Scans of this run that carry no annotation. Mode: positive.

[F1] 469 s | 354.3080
331.3019|100
313.2910|26
332.3050|17
117.0745|10
95.0153|9
350.3176|8
349.3076|7
314.2950|7
333.3073|7
296.2857|6
79.0194|5
135.0868|5
245.2242|4
131.0858|4
97.0463|4
249.2001|4
99.0605|4
351.3076|3
107.0523|3
207.2087|3
153.1729|3
163.1488|3
173.1307|3
132.1529|3
127.0923|3
337.1780|2
352.3189|2
159.1235|2

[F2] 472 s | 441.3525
441.3554|100
425.3780|5
439.3529|5
231.0838|4
82.9450|4
122.1055|4
123.0424|4
424.1961|4
249.1764|4
196.1303|4
421.3460|3
97.1059|3
223.8814|3
401.2651|3
177.1607|3
379.2985|3
258.1060|3
382.9735|3
193.1591|3
274.8865|2
282.2843|2
407.3559|2
327.3000|2
423.3424|1

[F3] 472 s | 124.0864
124.0873|100
124.0352|15
123.0975|5

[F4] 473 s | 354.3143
331.3057|100
354.3187|89
313.2921|28
332.3037|26
350.3097|9
79.0203|6
349.3135|6
251.2652|5
147.0813|5
314.2928|5
315.2922|4
101.0416|4
149.1006|4
333.3060|4
113.0772|4
99.0612|4
93.9680|4
117.0753|4
97.0468|3
335.2993|3
350.3432|3
336.0155|3
111.0643|3
102.0406|3
121.0679|3
145.1033|3
268.2529|3
295.1595|2

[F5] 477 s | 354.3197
354.3167|100
331.3033|90
313.2908|20
349.3167|19
332.3111|14
113.0785|12
95.0151|8
314.2775|8
117.0710|7
315.2916|7
127.0978|7
295.3059|6
103.0755|6
99.0617|5
111.1153|5
301.2636|5
157.0816|5
235.2633|5
221.2292|5
167.1248|4
261.2206|4
329.2777|4
230.1445|3
154.1694|3
285.2708|3
133.0842|3
138.0461|3
316.3824|3

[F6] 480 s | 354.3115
331.3015|100
332.3047|39
131.0903|16
313.2932|11
95.0167|10
349.3107|8
117.0722|8
147.0866|7
314.2914|5
75.0264|5
162.1013|4
129.0734|4
114.0757|4
93.0357|4
113.0252|4
330.8796|4
246.0972|4
253.1371|4
128.0916|3
232.1074|3
113.0773|3
161.0992|3
333.2955|3
352.2980|3
211.0357|3
186.0551|2
179.1751|2
247.2023|2

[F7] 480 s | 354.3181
354.3177|100
331.3027|82
332.3047|27
313.2934|26
95.0159|10
349.3053|9
99.0624|8
314.2975|8
295.2817|7
350.3278|6
315.2947|5
121.0681|5
117.0709|4
135.0834|4
187.1118|4
127.0901|3
257.9675|3
143.0909|3
181.1275|3
114.0748|3
231.1209|3
331.4008|3
294.2600|3
351.3073|3
303.2629|2
312.2014|2
147.0781|2

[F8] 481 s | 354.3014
331.3013|100
313.2903|14
332.3046|12
131.0893|9
349.3066|6
147.0826|5
135.0823|5
350.3029|5
77.0068|4
314.2956|3
230.1372|3
333.2999|3
113.1313|3
253.2851|3
89.0420|3
257.2248|3
118.0775|2
100.0718|2
209.2290|2
165.1427|2

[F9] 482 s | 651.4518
651.4442|100
649.4296|11
124.0858|7
395.1993|6
271.1174|4
189.1094|4
313.2599|4
357.2171|4
325.2853|3
466.2629|3
637.4839|3
183.0987|3
101.0704|3
631.4637|3
239.2245|3
435.2540|3
505.3673|3
615.4490|3
171.0996|3
395.2302|3
127.0846|3
634.4867|2
411.3738|2
484.3545|2
259.2006|2
535.4218|2
464.3471|2
635.5898|2

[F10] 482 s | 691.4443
691.4396|100
689.4510|20
503.3384|10
209.0732|9
435.2361|9
435.2041|7
689.5306|6
99.0427|6
361.1772|6
267.2632|6
505.3600|6
688.4244|5
175.1371|5
433.2213|5
645.4438|5
673.3981|4
97.0982|4
137.0517|4
409.2972|4
611.4785|4
185.1401|4
175.0777|4
135.9175|4
635.1650|4
653.4659|4
227.1391|4
215.1247|4
237.1477|4

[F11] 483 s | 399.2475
226.2136|100
127.0749|99
296.2936|85
221.0870|83
179.1052|69
99.0838|66
245.1327|64
285.2554|59
397.2397|59
175.1048|57
197.0760|56
129.1080|55
383.3185|55
146.9062|51
227.1745|50
284.2415|48
229.1610|31
311.1732|26
209.0735|19

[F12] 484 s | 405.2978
403.1586|100
135.1172|76
137.1282|73
359.2223|67
179.0964|59
159.1156|53
402.8883|53
101.0560|33

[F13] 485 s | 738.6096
145.1205|100
289.2403|52
721.5786|32
505.4017|16
735.5015|12
124.0847|11
347.1956|11
317.2105|10
343.1816|10
577.4713|9
405.3076|9
433.3464|9
267.2712|9
290.2466|9
129.1005|9
95.0454|8
146.1213|8
217.1802|8
147.1029|8
310.1526|8
420.3459|8
217.0255|7
323.1898|7
327.1675|7
243.1151|7
212.0355|7
456.3398|6
695.4561|6

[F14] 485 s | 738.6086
145.1222|100
289.2380|80
738.6111|21
721.5953|15
217.1771|14
146.1228|14
117.0897|14
361.2936|13
433.3560|12
175.1377|9
505.4041|7
735.4982|6
362.3060|6
164.9887|6
434.3644|6
357.1507|5
318.1823|5
736.5139|5
281.1571|5
239.0882|5
295.2208|5
561.4301|4
135.1018|4
187.1151|4
447.2755|4
277.1791|4
577.4595|4
189.1176|4

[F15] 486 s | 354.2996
331.3021|100
332.3083|14
333.3012|7
313.2975|7
131.0892|6
349.3120|5
135.0820|5
117.0737|5
113.0786|5
153.1161|4
167.1068|4
89.0414|4
75.0258|4
121.0725|4
295.2891|4
251.2744|4
101.0430|3
136.0843|3
285.2612|3
101.0603|3
255.1032|3
99.0621|3
95.0113|3
301.1303|3
111.1150|2
103.0526|2
230.1526|2
311.0860|2

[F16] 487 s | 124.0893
124.0869|100
124.0365|11
123.0909|4
123.1587|2

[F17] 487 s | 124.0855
124.0862|100
124.0363|11
123.0936|8
123.9626|1

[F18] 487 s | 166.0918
124.0871|100
151.0129|98
108.9970|65
123.0923|56
125.0952|40

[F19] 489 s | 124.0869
124.0855|100
123.1178|3
124.0353|2
124.1326|1
123.0900|1

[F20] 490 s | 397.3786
397.3816|100
285.2546|26
112.1161|19
296.2889|19
254.0193|16
193.1934|14
381.3375|14
395.1145|13
230.1992|13
153.1603|12
325.1788|12
215.1814|12
240.2445|12
327.2136|12
179.1819|11
97.0586|11
176.1454|10
219.2048|10
229.1943|10
248.2490|10
318.3685|10
153.1320|10
162.1292|10
163.1436|10
314.2945|10
190.1686|9
314.9442|9
175.1447|8

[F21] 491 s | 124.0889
124.0860|100
124.0352|10
123.0887|6

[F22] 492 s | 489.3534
489.3519|100
233.1107|60
234.1165|16
241.1436|6
300.1205|6
487.3631|5
105.0669|5
486.3717|5
487.4031|5
115.0691|5
194.1291|5
471.3810|5
170.0815|4
191.1039|4
245.1452|4
331.1793|4
459.2714|2
431.1191|1

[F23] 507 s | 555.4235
555.4236|100
126.0241|6
519.4111|6
314.2610|5
118.0946|5
289.2181|5
371.1110|5
280.2736|5
309.1263|5
145.0596|4
199.1273|4
263.2365|4
552.3759|4
535.5112|3
553.5093|3
552.6176|3
299.0498|2

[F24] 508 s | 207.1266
207.1234|100
165.1097|19
148.0870|15
125.0969|13
166.0936|13

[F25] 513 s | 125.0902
107.0881|100

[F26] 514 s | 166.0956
166.0969|100
124.0852|40
125.0696|5
124.0430|5
147.0917|5
148.0890|5

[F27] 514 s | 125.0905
125.0865|100
107.0625|8
84.0825|7

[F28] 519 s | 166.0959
166.0973|100
124.0872|22
148.1104|9
125.0798|8
83.0628|7
120.0800|5
149.0940|5
110.0714|5
125.0495|5
151.0104|4

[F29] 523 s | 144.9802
121.9649|100
144.9834|58
104.0439|23
102.0734|15
131.9587|12
103.9559|11

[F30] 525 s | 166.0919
124.0855|100
125.0844|55
123.0523|41
84.0442|30
107.0631|26
125.0660|26
138.1018|25
80.9509|20

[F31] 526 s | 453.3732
393.3465|100
243.2173|72
149.1328|70
203.1833|47
277.1794|42
329.2434|42
168.0966|37
191.1892|37
227.1724|36
364.7877|36
421.3420|36
199.0573|35
157.0976|33
242.1949|33
323.1804|33
217.2014|32
273.1863|31
279.1947|31
80.9476|30
259.1750|30
151.1448|28
179.1830|28
147.1096|27
430.2173|27
437.2550|26
192.1845|25
204.1833|25
206.1943|25

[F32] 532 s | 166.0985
166.0963|100
124.0847|19
125.0796|6
141.9735|4
148.0839|3
149.0821|3
120.0821|2
112.0921|2

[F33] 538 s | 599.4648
411.3617|100
412.3633|31
413.3658|12
317.1763|8
209.1161|3
283.2643|2
195.1069|2
190.9027|2
355.3114|2
432.1892|2

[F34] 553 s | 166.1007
124.0865|100
148.0912|19
125.0684|15

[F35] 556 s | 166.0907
124.0856|100
125.0867|48
148.0837|24
108.0074|20
83.0580|15
149.0771|10

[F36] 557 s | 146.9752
123.9650|100
104.0431|44
129.0246|12
105.8839|4

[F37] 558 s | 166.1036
124.0882|100
85.0439|23
148.0856|19
125.0902|15
151.8892|8
123.8769|5

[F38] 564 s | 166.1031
124.0869|100
151.0134|22
125.0705|18
148.0868|12
125.0861|11
95.8895|11

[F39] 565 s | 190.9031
160.1127|100
104.0098|99
105.0021|99
87.9717|78
173.0330|66
149.9518|63

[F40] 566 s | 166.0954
166.0967|100
124.0879|16
125.0874|2
148.0865|2
151.0059|2
97.0707|2

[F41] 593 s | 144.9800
144.9800|100
121.9640|43
85.0392|18
131.9567|13
103.9558|10
122.1451|6

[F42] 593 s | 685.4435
665.4593|100
166.1334|71
479.0019|70
329.0869|59
176.1352|55
626.3754|54
353.2741|53
401.3511|50
610.3961|49
441.2207|44
301.1684|43
641.0087|42
291.1534|39
519.8538|39
126.1105|38
327.0822|36
499.1294|34
605.9440|34
263.0129|33
519.2589|33
385.1425|27
173.1128|17
681.6883|16
518.7521|13
565.6590|13

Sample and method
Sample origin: Homo sapiens
MS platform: maXis
Preparation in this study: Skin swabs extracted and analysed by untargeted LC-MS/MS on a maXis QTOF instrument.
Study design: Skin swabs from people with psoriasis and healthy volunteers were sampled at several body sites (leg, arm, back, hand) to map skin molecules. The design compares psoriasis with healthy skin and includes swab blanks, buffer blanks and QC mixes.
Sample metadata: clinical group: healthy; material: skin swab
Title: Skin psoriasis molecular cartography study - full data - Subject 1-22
